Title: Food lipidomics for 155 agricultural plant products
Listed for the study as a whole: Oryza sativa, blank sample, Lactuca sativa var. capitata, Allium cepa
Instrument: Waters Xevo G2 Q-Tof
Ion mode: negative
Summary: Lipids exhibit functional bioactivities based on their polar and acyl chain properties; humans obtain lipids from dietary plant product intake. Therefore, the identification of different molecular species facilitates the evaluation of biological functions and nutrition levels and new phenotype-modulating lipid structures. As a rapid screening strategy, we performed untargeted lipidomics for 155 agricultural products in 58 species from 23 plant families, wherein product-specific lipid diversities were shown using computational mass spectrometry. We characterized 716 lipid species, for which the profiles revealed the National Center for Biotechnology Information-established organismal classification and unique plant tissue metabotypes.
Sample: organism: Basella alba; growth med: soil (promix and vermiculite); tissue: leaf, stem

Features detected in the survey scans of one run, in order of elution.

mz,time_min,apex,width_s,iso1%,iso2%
693.459,2.49,4.4e2,2,-,-
637.423,2.49,3.5e2,2,-,-
847.500,2.49,2.8e2,2,-,-
799.500,2.49,2.4e2,2,-,-
695.474,2.50,2.4e2,2,-,-
146.963,2.50,2.2e2,1,-,-
221.844,2.50,6.9e2,3,-,-
223.841,2.50,3.0e2,2,-,-
894.517,2.50,2.2e2,2,-,-
144.879,2.51,3.8e2,4,-,-
693.451,2.51,4.0e2,3,-,-
160.843,2.51,3.4e2,4,-,-
506.335,2.51,7.2e2,2,-,-
670.455,2.51,4.0e2,3,-,-
127.051,2.51,2.3e2,2,-,-
868.512,2.52,3.8e2,3,-,-
729.435,2.52,2.8e2,1,-,-
663.427,2.52,2.5e2,2,-,-
671.463,2.53,3.7e2,3,-,-
884.512,2.53,2.7e2,2,-,-
691.434,2.53,5.5e2,2,-,-
116.928,2.53,4.0e2,3,-,-
852.512,2.53,3.9e2,1,-,-
857.500,2.53,2.5e2,3,-,-
144.883,2.53,2.2e2,2,-,-
243.897,2.54,3.6e2,2,-,-
159.979,2.54,2.7e2,4,-,-
747.448,2.55,5.1e2,2,-,-
320.713,2.55,4.3e2,2,-,-
869.532,2.55,3.8e2,2,-,-
694.466,2.55,3.0e2,2,-,-
180.840,2.56,7.8e2,13,-,-
101.936,2.56,2.7e2,2,-,-
760.264,2.56,2.4e2,4,-,-
821.517,2.56,2.8e2,3,-,-
636.395,2.56,2.2e2,3,-,-
144.924,2.56,2.1e2,7,-,-
746.444,2.56,4.5e2,3,-,-
255.826,2.57,5.7e2,1,-,-
653.422,2.57,4.7e2,3,-,-
745.433,2.57,3.5e2,3,-,-
837.494,2.57,3.4e2,2,-,-
221.841,2.57,5.9e2,2,-,-
137.008,2.57,3.2e2,2,-,-
199.804,2.57,2.8e2,2,-,-
671.470,2.58,4.8e2,5,-,-
635.398,2.58,7.6e2,3,-,-
134.038,2.58,2.6e2,2,-,-
107.024,2.59,3.9e2,2,-,-
670.459,2.59,2.9e2,5,-,-
806.521,2.61,4.7e2,5,-,-
662.421,2.61,3.3e2,2,-,-
855.505,2.61,2.2e2,3,-,-
137.008,2.61,4.3e2,2,-,-
884.506,2.62,7.6e2,2,-,-
919.488,2.62,5.0e2,2,-,-
872.515,2.62,4.4e2,5,-,-
697.484,2.62,3.5e2,1,-,-
678.435,2.62,3.3e2,2,-,-
199.805,2.63,6.0e2,2,-,-
923.437,2.63,3.5e2,2,-,-
842.500,2.64,6.1e2,2,-,-
180.839,2.64,5.6e2,2,-,-
671.464,2.64,4.2e2,5,-,-
966.505,2.64,3.5e2,4,-,-
855.488,2.64,2.9e2,2,-,-
885.508,2.64,4.3e2,4,-,-
849.502,2.64,2.8e2,2,-,-
134.038,2.64,2.2e2,2,-,-
669.457,2.65,7.6e2,4,-,-
784.475,2.65,7.2e2,4,-,-
965.502,2.65,6.8e2,4,-,-
144.882,2.65,2.9e2,3,-,-
859.503,2.65,3.9e2,1,-,-
137.035,2.65,2.3e2,2,-,-
320.718,2.66,5.8e2,3,-,-
695.470,2.66,3.5e2,6,-,-
101.933,2.66,3.1e2,3,-,-
844.491,2.66,2.7e2,1,-,-
116.926,2.66,2.6e2,2,-,-
858.487,2.66,2.6e2,2,-,-
670.454,2.66,2.2e2,2,-,-
785.479,2.67,5.1e2,5,-,-
255.823,2.68,7.2e2,7,-,-
829.515,2.68,2.2e2,3,-,-
280.240,2.69,2.8e2,1,-,-
823.520,2.69,2.3e2,3,-,-
672.470,2.69,2.1e2,2,-,-
869.507,2.70,4.9e2,2,-,-
995.574,2.71,4.2e2,5,-,-
870.528,2.71,3.5e2,4,-,-
221.844,2.71,6.9e2,4,-,-
806.510,2.71,2.6e2,2,-,-
646.431,2.71,2.5e2,2,-,-
859.486,2.71,2.1e2,3,-,-
1031.579,2.72,3.7e2,1,68,-
1127.557,2.72,3.4e2,1,65,-
760.242,2.72,3.3e2,3,-,-
857.514,2.72,2.8e2,1,-,-
144.921,2.72,2.7e2,2,-,-
